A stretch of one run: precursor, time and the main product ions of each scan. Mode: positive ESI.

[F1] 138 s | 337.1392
337.1393 999, 319.1284 410, 291.1328 84, 301.1171 82, 275.1397 63, 273.1234 46, 277.1178 44, 319.1647 41, 320.1133 40, 319.0892 36

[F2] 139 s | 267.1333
267.1328 999, 249.1236 190, 221.1293 43, 231.1142 35, 179.0817 23, 203.1179 21, 249.0874 20, 249.1615 14, 209.0936 13, 189.1031 13

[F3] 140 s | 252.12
234.1127 999, 252.1231 219, 104.1072 47, 216.1020 40

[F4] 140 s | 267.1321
267.1325 999, 249.1239 140, 221.1294 24, 231.1128 24, 249.0864 19, 179.0824 17, 203.1191 8, 250.1076 7, 222.1129 7, 204.1020 7

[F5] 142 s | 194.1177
194.1177 999, 135.0441 428, 176.1073 49, 107.0491 34

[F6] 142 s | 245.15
228.1596 999, 114.0914 998, 132.1019 303, 227.1757 186, 100.0757 148, 96.0808 87, 115.0754 46

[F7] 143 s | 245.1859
245.1860 999, 228.1596 811, 114.0914 803, 132.1019 240, 227.1756 145, 100.0757 102, 96.0808 71, 115.0753 36

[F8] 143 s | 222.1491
222.1493 999, 116.0707 172, 107.0857 105, 178.1230 15, 91.0543 12, 98.0603 8

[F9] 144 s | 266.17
248.0890 999, 248.1291 951, 248.1666 592, 198.1128 498, 133.0766 431, 220.1341 247, 134.0797 243, 220.0980 226, 230.0819 224, 167.0821 200

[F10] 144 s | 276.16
276.1596 999, 258.1496 43, 216.1395 7, 85.0286 6, 258.1125 6, 232.1342 5, 217.0983 5

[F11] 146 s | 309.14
309.1446 999, 291.1335 357, 291.0978 111, 273.1229 96, 147.0915 47, 263.1396 46, 247.1438 41, 263.1043 36, 245.1282 33, 273.0869 29

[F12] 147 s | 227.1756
227.1757 999, 209.1650 235, 96.0808 221, 114.0915 154, 113.1074 42, 79.0545 20, 115.0755 11

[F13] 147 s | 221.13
221.1287 999, 203.1181 390, 175.1233 141, 146.0840 49, 193.1337 42, 132.0210 22, 188.0946 17, 203.0805 16, 163.0864 16

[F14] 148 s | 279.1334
279.1346 999, 261.1232 180, 219.1141 39, 149.0241 30, 261.0872 29, 243.1128 22, 201.1022 21, 233.1286 21, 235.1450 17, 262.1081 17

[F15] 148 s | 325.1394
325.1395 999, 307.1279 533, 289.1158 147, 279.1333 144, 308.1127 128, 307.0898 97, 281.1485 85, 261.1209 84, 307.1652 83, 290.1028 82

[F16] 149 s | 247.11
247.1079 999, 229.0975 591, 124.0871 118, 174.0789 98, 201.1027 77, 229.1308 62

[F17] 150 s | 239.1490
89.0599 999, 133.0861 457, 239.1457 102, 177.1125 46

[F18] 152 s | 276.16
276.1598 999, 218.1081 49, 258.1483 33, 158.0605 24, 187.0971 14, 217.1046 13, 230.1534 11, 258.1259 7, 232.1336 7, 231.1135 7

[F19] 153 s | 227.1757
227.1757 999, 209.1650 235, 96.0808 185, 114.0914 135, 113.1074 35, 79.0545 16

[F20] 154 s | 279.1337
279.1344 999, 247.1080 283, 261.1231 177, 261.0869 58, 188.0942 43, 235.1440 40, 149.0235 33, 233.1294 31, 243.1127 22, 217.1336 22

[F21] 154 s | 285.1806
166.1228 999, 109.0649 290, 268.1542 265, 108.0808 198, 285.1837 184, 167.1068 166, 102.0550 86, 250.1439 59, 149.0962 56, 184.1334 49

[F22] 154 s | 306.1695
306.1699 999, 187.0970 33, 288.1612 28, 260.1479 26, 288.1266 17, 253.0703 16, 244.1327 9, 289.1174 8, 270.1478 6, 212.1432 6

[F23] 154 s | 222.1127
222.1130 999, 204.1020 626, 176.1070 469, 116.0707 164, 107.0856 103, 178.1226 82, 147.0679 73, 161.0839 62, 119.0492 56, 163.0388 51

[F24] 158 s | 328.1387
310.1280 999, 292.1173 639, 264.1226 551, 236.1280 531, 166.0864 179, 220.1333 164, 218.1178 141, 152.0707 113, 328.1411 107, 124.0759 93

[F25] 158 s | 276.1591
276.1595 999, 258.1485 69, 258.1209 14, 230.1172 13, 230.1549 11, 212.1432 11, 258.0862 6, 240.1387 6, 120.0805 5, 214.1602 5

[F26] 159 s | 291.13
273.1594 999, 255.1493 857, 240.1258 365, 226.1103 364, 273.1241 157, 273.0877 107, 259.1148 82, 166.1231 79, 228.1026 69, 274.1074 64

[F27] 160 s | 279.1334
279.1343 999, 261.1232 262, 163.0867 220, 247.1077 161, 233.1301 91, 229.0974 73, 261.1598 46, 149.0238 42, 243.1147 36, 235.1444 32

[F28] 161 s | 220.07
188.0474 999, 144.0575 944, 142.0419 150, 159.0209 135, 220.0738 125, 108.0808 90, 143.0260 84, 160.0524 56, 109.0649 45, 173.0239 42

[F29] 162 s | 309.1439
309.1440 999, 291.1336 423, 273.1222 101, 292.1539 76, 247.1443 74, 263.1385 67, 291.0966 56, 223.1077 55, 292.1187 53, 204.1015 39

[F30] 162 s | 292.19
292.1906 999, 260.1191 29, 274.1466 24, 274.1111 17, 275.1400 14, 264.1961 13, 246.1104 8, 148.0527 6, 218.1176 6, 246.1501 6

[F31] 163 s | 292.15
260.1178 999, 274.1473 960, 275.1405 833, 274.1091 458, 264.1960 436, 275.1100 412, 148.0521 387, 230.1537 381, 246.1113 262, 274.1813 229

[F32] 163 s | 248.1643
248.1646 999, 136.0755 20, 230.1543 19, 204.1385 15, 230.1168 14, 231.1137 8, 190.1225 7, 212.1452 6, 230.1351 6, 188.1075 6

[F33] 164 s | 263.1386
263.1395 999, 245.1284 325, 245.0917 69, 217.1342 65, 176.1072 40, 219.1493 38, 227.0826 29, 217.0998 29, 202.1085 28, 110.0964 23

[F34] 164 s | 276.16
276.1595 999, 84.0810 38, 258.1493 37, 108.0807 36, 230.1176 14, 216.1393 14, 212.1276 13, 231.1107 10, 214.1589 7, 230.1368 7

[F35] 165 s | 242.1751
242.1752 999, 200.1281 205, 182.1176 79, 182.1538 55, 224.1647 48, 164.1072 46, 156.1024 33, 224.1395 26, 128.0449 18, 168.1022 18

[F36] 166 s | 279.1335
279.1343 999, 163.0867 389, 261.1232 212, 247.1078 184, 261.1599 45, 233.1305 40, 217.1345 40, 261.0871 37, 149.0233 35, 235.1450 33

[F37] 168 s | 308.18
290.1414 999, 290.1041 537, 291.1317 489, 262.1072 409, 290.1760 408, 272.1298 310, 244.0973 290, 150.0777 231, 263.1386 145, 246.1135 132

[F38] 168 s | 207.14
87.0442 999, 192.1118 528, 150.0775 201, 164.0932 121, 189.1022 112, 151.0978 92, 189.1386 57, 179.0535 42

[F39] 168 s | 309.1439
309.1440 999, 291.1335 401, 292.1180 103, 291.0970 93, 273.1214 91, 263.1403 82, 247.1449 79, 246.1120 56, 274.1074 48, 124.0760 47

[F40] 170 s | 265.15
247.1076 999, 229.0976 424, 247.1440 350, 166.1089 212, 221.1283 138, 203.1188 115, 229.1330 83, 219.1146 71, 248.1276 68

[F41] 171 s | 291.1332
291.1346 999, 273.1231 195, 229.1337 69, 245.1308 53, 273.0873 46, 274.1450 34, 273.1592 34, 166.1227 29, 247.1448 25, 274.1081 24

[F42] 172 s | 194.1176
194.1178 999, 135.0440 458, 176.1071 71, 107.0491 41, 148.1115 23

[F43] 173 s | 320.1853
320.1860 999, 230.1540 237, 246.1485 104, 258.1489 94, 302.1118 40, 276.1593 39, 302.1472 37, 202.1221 31, 302.1769 29, 240.1378 28

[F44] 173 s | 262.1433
262.1439 999, 244.1328 171, 213.1147 44, 198.1307 35, 218.1181 25, 229.1101 23, 216.1404 21, 126.0550 19, 244.1705 18, 244.0980 15

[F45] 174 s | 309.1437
309.1439 999, 291.1333 399, 273.1227 165, 292.1180 107, 263.1382 79, 291.0960 78, 274.1072 73, 231.0995 66, 246.1122 65, 264.1225 56

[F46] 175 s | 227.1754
100.1120 999, 227.1754 453, 209.1648 317, 83.0856 44

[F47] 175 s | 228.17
100.1121 999, 101.1153 915, 210.1682 575, 83.0857 47, 84.0890 41

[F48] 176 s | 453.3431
227.1755 999, 100.1120 386, 209.1648 234

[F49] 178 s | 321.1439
321.1450 999, 289.1180 737, 303.1363 274, 229.0990 76, 303.0960 70, 230.1045 65, 275.1339 50, 259.1447 48, 285.1201 47, 275.1002 43

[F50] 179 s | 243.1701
226.1440 999, 198.1488 636, 98.0965 345, 116.1071 125, 243.1705 112, 81.0701 96, 128.0706 95, 99.0805 86, 100.0756 62, 111.0440 52

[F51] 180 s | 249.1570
231.1129 999, 249.1575 612, 216.0896 81, 203.1180 60, 188.0943 44

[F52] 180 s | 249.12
231.1129 999, 249.1236 478, 216.0895 74, 203.1179 57, 188.0942 43

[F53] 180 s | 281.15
281.1493 999, 147.0916 306, 165.1024 255, 263.1383 244, 263.1024 87, 163.0867 52, 245.1304 40, 235.1430 38, 264.1234 37, 235.1087 32

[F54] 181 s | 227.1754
100.1121 999, 227.1755 486, 209.1649 333, 83.0857 44

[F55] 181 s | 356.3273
130.1591 999, 338.1242 84, 182.0813 74, 320.1136 54, 339.1068 49, 292.1155 42

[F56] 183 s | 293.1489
293.1496 999, 275.1384 215, 247.1452 39, 276.1231 36, 275.1021 34, 261.1224 27, 249.1600 26, 229.1365 22, 231.1511 22, 233.1284 18

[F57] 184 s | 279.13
279.1338 999, 261.1231 342, 261.1594 76, 235.1448 70, 233.1319 57, 262.1056 53, 243.1120 49, 261.0872 49, 219.1161 47, 234.1124 45

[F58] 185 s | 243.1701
226.1440 999, 198.1488 609, 98.0965 343, 116.1070 135, 243.1709 113, 81.0701 109, 99.0805 95, 128.0706 92, 100.0757 59, 114.0914 58

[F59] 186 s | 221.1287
203.1179 999, 221.1285 695, 175.1223 54

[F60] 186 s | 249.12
249.1235 999, 231.1131 918, 203.1188 172, 232.0970 128, 231.1471 86, 188.0939 48, 207.1136 45, 204.1026 44, 231.0758 44, 149.0704 42

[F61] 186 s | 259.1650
114.0914 999, 242.1386 139, 128.0706 107, 214.1438 83, 259.1645 72, 111.0441 42, 224.1282 42, 100.0757 41

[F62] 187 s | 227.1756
100.1121 999, 227.1756 476, 209.1649 298, 83.0858 45

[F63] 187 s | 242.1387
114.0914 999, 214.1440 152, 96.0807 91, 224.1650 56, 224.0918 53, 224.1284 51

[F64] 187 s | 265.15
247.1440 999, 247.1078 314, 219.1494 251, 203.1180 135, 219.1129 58, 248.1272 55

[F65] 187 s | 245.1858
86.0966 999, 228.1597 623, 210.1490 372, 182.1541 159, 245.1869 159, 128.0706 128, 200.1649 124, 100.1121 117, 83.0857 93, 111.0439 80

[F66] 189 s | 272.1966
128.1071 999, 255.1703 962, 83.0857 337, 272.1964 223, 227.1757 169, 145.1336 154, 128.0707 65, 100.1121 63, 100.0758 44

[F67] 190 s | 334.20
334.2024 999, 236.1759 164, 254.1863 80, 316.1615 36, 316.1221 31, 218.1658 25, 276.1135 22, 288.1272 14, 272.1656 14, 317.1506 13

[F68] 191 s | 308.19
290.1754 999, 290.1402 797, 178.1592 548, 290.1042 536, 291.1315 410, 208.1331 398, 272.1288 385, 262.1801 317, 250.2170 315, 244.1708 313

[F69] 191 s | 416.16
381.1165 999, 335.1127 733, 363.1072 727, 317.1018 587, 399.1251 384, 353.1236 374, 363.1451 374, 381.1647 358, 345.1325 290, 299.0904 271

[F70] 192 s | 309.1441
309.1437 999, 265.1545 680, 247.1444 420, 291.1330 368, 151.0616 268, 230.1179 235, 202.1225 163, 180.1021 151, 248.1284 140, 160.0758 135

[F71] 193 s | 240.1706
223.1443 999, 195.1492 723, 240.1713 259, 113.1073 160, 96.0808 108, 128.0706 103, 100.0757 57, 205.1337 53, 111.0441 51

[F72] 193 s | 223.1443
223.1446 999, 195.1492 864, 96.0808 276, 205.1344 255, 113.1074 229, 89.0598 92, 177.1393 55, 103.0754 51, 205.1002 45, 83.0493 41

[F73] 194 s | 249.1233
249.1237 999, 231.1131 376, 185.1076 146, 213.1029 55, 150.0776 22, 203.1195 20, 188.0703 18

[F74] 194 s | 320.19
320.1855 999, 257.1499 46, 302.1756 33, 302.1421 30, 221.0927 23, 302.1076 21, 175.0869 15, 303.1336 12, 275.1016 12, 274.1112 11

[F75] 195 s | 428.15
393.1158 999, 347.1125 606, 375.1047 597, 375.1472 448, 411.1245 414, 329.1016 384, 301.1064 314, 365.1236 297, 357.0976 253, 283.0962 246

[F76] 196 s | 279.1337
279.1336 999, 261.1230 409, 234.1129 145, 262.1070 140, 233.1308 125, 261.1588 110, 243.1146 82, 173.0965 62, 149.0236 60, 206.1174 54

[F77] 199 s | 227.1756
227.1756 999, 100.1122 478, 209.1651 171, 96.0808 70, 83.0857 28, 167.0703 25, 209.0807 25, 123.0803 25, 163.0756 20, 121.0651 19

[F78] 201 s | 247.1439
247.1440 999, 136.0757 165, 229.1339 139, 202.1228 122, 124.0869 67, 95.0492 58, 201.1395 39, 174.1277 39, 184.1121 33, 134.0965 26

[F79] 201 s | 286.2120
142.1227 999, 269.1857 726, 100.1121 308, 286.2115 267, 210.1490 213, 159.1493 185, 228.1595 137, 128.0706 52, 83.0857 49, 100.0756 41

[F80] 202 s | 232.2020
154.1590 999, 215.1756 875, 197.1648 464, 172.1696 394, 232.2019 372, 189.1962 181, 155.1428 109, 171.1855 61, 113.0710 50

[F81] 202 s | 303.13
303.1341 999, 114.0914 164, 240.1236 87, 285.1228 52, 128.0818 39, 258.1334 39, 241.1353 24, 285.0858 23, 285.1557 21, 254.0811 21

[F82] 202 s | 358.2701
358.2702 999, 114.0914 398, 100.1121 362, 209.1649 125, 340.2595 55, 227.1755 53, 323.1127 35, 322.2484 30, 242.1388 24, 305.1014 23

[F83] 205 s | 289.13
271.1077 999, 245.1286 225, 271.1410 74, 231.1207 63, 243.1124 54, 197.1083 47

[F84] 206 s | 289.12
289.1203 999, 271.1078 551, 245.1286 116, 271.1403 31, 197.1094 29

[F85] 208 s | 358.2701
358.2702 999, 114.0914 356, 228.1596 312, 245.1860 230, 341.2438 144, 227.1756 107, 340.2596 76, 209.1649 66, 132.1019 59, 96.0808 57

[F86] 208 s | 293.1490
293.1494 999, 275.1389 714, 229.1352 80, 276.1230 75, 275.1039 60, 258.1126 59, 247.1439 54, 257.1277 53, 261.1234 52, 138.0915 50

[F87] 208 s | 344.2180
182.1177 999, 327.1914 513, 309.1802 452, 100.0393 427, 326.2074 333, 210.1491 322, 200.1281 236, 344.2211 215, 100.1121 165, 83.0856 142

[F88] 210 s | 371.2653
210.1489 999, 354.2389 379, 337.2119 315, 371.2654 253, 227.1756 235, 182.1539 229, 244.2019 179, 128.0706 170, 100.1121 138, 209.1649 95

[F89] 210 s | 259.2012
259.2015 999, 242.1750 864, 114.0914 687, 146.1176 445, 129.0910 184, 100.0757 174, 192.1018 91, 213.0693 85, 242.1394 82, 227.1755 72

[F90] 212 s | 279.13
163.0868 999, 279.1338 493, 261.1232 135, 181.0974 44

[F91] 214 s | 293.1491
293.1493 999, 275.1389 344, 257.1292 79, 247.1434 78, 249.1598 55, 275.1021 47, 248.1281 44, 261.1227 43, 276.1229 40, 231.1501 38

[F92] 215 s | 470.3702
470.3701 999, 100.1122 273, 210.1491 183, 209.1650 165, 453.3440 100, 343.3071 62, 227.1760 54, 244.2022 49, 182.1543 44, 435.3335 34

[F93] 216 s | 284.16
284.1604 999, 266.1505 203, 170.0926 88, 248.1413 48, 239.1388 32, 240.1709 27, 222.1610 25, 110.0716 25, 156.0771 24, 224.1032 23

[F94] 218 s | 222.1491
222.1490 999, 150.0914 265, 108.0808 135, 204.1383 101, 122.0964 64, 179.1065 61, 99.0442 58, 194.1537 52, 106.0652 45, 176.0703 45

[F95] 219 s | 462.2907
89.0598 999, 133.0860 814, 445.2645 290, 145.0860 215, 101.0598 204, 177.1122 166, 87.0442 85, 195.1230 82, 189.1123 70, 239.1489 52

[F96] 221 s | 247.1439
247.1442 999, 229.1338 593, 201.1390 176, 124.0870 101, 186.1152 28

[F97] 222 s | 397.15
379.1434 999, 315.1227 900, 361.1293 848, 333.1338 782, 287.1278 593, 343.1186 550, 269.1168 503, 333.0967 481, 227.1066 457, 297.1111 454

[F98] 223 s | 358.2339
196.1332 999, 323.1961 646, 114.0550 393, 210.1489 269, 341.2070 181, 340.2232 158, 213.1598 136, 100.1122 126, 323.1150 124, 231.1707 100

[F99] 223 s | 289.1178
271.1076 999, 289.1179 425

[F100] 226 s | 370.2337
226.1440 999, 353.2073 678, 126.0914 256, 243.1703 250, 370.2354 224, 156.0656 154, 100.1121 129, 144.0656 103, 208.1333 72, 101.0598 72

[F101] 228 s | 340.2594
322.2485 999, 340.2595 887, 209.1648 530, 114.0913 234, 227.1754 221, 96.0807 216, 113.1073 108, 226.1915 62

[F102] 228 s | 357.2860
340.2598 999, 322.2487 736, 209.1649 260, 227.1756 128, 114.0914 98, 96.0808 95, 113.1073 44

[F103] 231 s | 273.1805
128.1071 999, 255.1703 572, 83.0857 267, 227.1758 89, 145.1339 88, 256.1536 86, 100.1122 68, 255.1126 65, 214.1093 57, 228.1585 49

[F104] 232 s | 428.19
393.1120 999, 375.1448 679, 347.1124 639, 393.1642 598, 375.1062 550, 365.1232 458, 347.1494 434, 329.1385 432, 411.1229 424, 329.1015 403

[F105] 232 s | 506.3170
89.0598 999, 133.0860 916, 489.2906 212, 177.1123 193, 145.0860 192, 101.0598 158, 87.0442 110, 189.1121 79, 195.1228 55, 239.1492 50

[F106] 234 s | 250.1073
250.1073 999, 204.1020 310, 222.1128 90, 232.0968 62, 176.1068 60, 190.0859 58, 164.0707 56, 188.1070 39, 206.1174 35, 232.1326 35

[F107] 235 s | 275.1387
275.1386 999, 258.1122 179, 214.1227 135, 257.1278 104, 215.1060 63, 230.1177 30, 110.0600 26, 187.1114 20, 150.0913 20, 257.0906 20

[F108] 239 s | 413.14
331.1174 999, 377.1201 881, 349.1294 848, 395.1310 767, 303.1229 624, 359.1089 599, 331.1538 525, 285.1118 485, 313.1057 473, 378.1183 458

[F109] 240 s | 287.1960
142.1227 999, 269.1857 619, 100.1121 363, 210.1489 212, 228.1595 139, 159.1494 125, 287.1983 115, 83.0857 49, 182.1541 45

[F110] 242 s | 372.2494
210.1488 999, 337.2118 349, 182.1539 284, 228.1594 204, 355.2227 179, 354.2387 161, 372.2508 161, 100.1120 155, 128.0705 149, 227.1755 116

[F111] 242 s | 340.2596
340.2592 999, 322.2484 694, 100.1120 387, 213.1959 371, 196.1694 141, 114.0913 95, 226.1913 88, 209.1647 87, 210.1487 43, 223.1440 41

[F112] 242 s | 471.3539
471.3542 999, 114.0914 198, 228.1596 160, 358.2702 142, 227.1756 90, 245.1859 88, 209.1649 83, 341.2437 81, 453.3435 78, 322.2487 54

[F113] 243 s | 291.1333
291.1338 999, 245.1288 889, 273.1233 439, 124.0758 274, 274.1072 239, 246.1122 115, 228.1022 96, 200.1071 75, 230.1190 57, 247.1444 54

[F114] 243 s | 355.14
291.1224 999, 337.1301 988, 273.1119 934, 355.1371 838, 319.1176 717, 309.1348 672, 231.1021 585, 245.1163 580, 301.1070 547, 203.1070 497

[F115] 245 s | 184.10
124.0758 999, 184.0970 636, 166.0863 280, 138.0914 241, 110.0602 50

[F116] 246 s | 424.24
424.2424 999, 266.1839 308, 308.1939 130, 406.1483 35, 407.1287 33, 389.1190 32, 389.1670 25, 361.1305 21, 343.1175 21, 388.1446 20

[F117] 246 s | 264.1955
264.1958 999, 121.1013 233, 124.1122 112, 98.0965 86, 107.0856 71, 149.0962 66, 167.1068 63, 220.2063 37, 123.1168 35, 190.0862 27

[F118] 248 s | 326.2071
309.1802 999, 182.1177 847, 100.0394 655, 281.1852 263, 83.0857 234, 199.1443 225, 308.1131 143, 308.1497 104, 128.0708 78, 280.1188 74

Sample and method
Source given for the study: environmental samples
Mass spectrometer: Q Exactive
Study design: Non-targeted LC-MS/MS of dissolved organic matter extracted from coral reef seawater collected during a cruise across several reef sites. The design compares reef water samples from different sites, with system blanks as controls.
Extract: PPL solid phase extraction
Setting: coral reef
Material: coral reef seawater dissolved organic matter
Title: Coral Reef DOM - HRAMP
Keywords: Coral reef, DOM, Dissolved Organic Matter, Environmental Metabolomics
